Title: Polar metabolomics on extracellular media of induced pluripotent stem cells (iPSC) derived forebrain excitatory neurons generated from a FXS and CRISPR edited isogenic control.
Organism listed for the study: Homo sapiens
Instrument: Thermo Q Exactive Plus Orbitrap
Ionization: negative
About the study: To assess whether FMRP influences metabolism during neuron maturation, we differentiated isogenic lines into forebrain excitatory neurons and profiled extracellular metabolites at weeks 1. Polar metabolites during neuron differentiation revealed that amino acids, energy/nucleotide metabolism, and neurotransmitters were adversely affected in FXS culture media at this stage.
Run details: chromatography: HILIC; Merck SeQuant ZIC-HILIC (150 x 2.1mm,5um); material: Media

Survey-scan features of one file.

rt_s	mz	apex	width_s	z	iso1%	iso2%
148	155.070	4.6e4	9	-	-	-
148	155.045	4.4e4	10	-	-	-
148	124.059	4.2e4	17	-	-	-
148	124.039	4.1e4	6	-	-	-
148	309.101	3.5e4	4	-	-	-
149	231.974	4.2e4	9	-	-	-
150	157.086	8.1e4	27	-	-	-
150	242.566	6.7e4	7	-	-	-
150	106.043	6.3e4	6	-	-	-
150	112.050	6.3e4	35	-	-	-
150	103.998	5.4e4	9	-	-	-
150	143.070	5.2e4	20	-	-	-
150	450.917	4.3e4	7	-	-	-
150	330.193	3.4e4	4	-	-	-
150	486.140	1.6e5	6	1	24	-
150	399.071	5.0e4	4	-	-	-
151	118.898	8.5e4	7	-	-	-
151	282.111	8.1e4	24	-	-	-
151	298.942	5.3e4	6	-	-	-
152	281.108	2.3e5	7	-	-	-
152	624.204	4.2e4	4	-	-	-
153	166.887	1.6e5	13	-	-	-
153	251.097	5.0e4	7	-	-	-
153	118.861	3.8e4	6	-	-	-
154	196.010	1.7e5	13	-	-	-
154	226.891	1.5e5	11	-	-	-
154	141.020	6.1e4	20	-	-	-
154	192.077	5.0e4	17	-	-	-
154	126.055	4.1e4	6	-	-	-
154	194.905	3.7e4	6	-	-	-
156	161.899	1.2e5	11	-	-	-
156	118.899	1.2e5	11	-	-	-
156	211.097	3.6e4	7	-	-	-
156	613.059	6.3e4	10	1	32	-
157	116.902	9.1e4	10	-	-	-
157	116.910	6.9e4	13	-	-	-
157	150.041	6.3e4	19	-	-	-
157	182.029	5.8e4	13	-	-	-
157	153.041	5.5e4	11	-	-	-
157	398.109	8.0e4	16	-	-	-
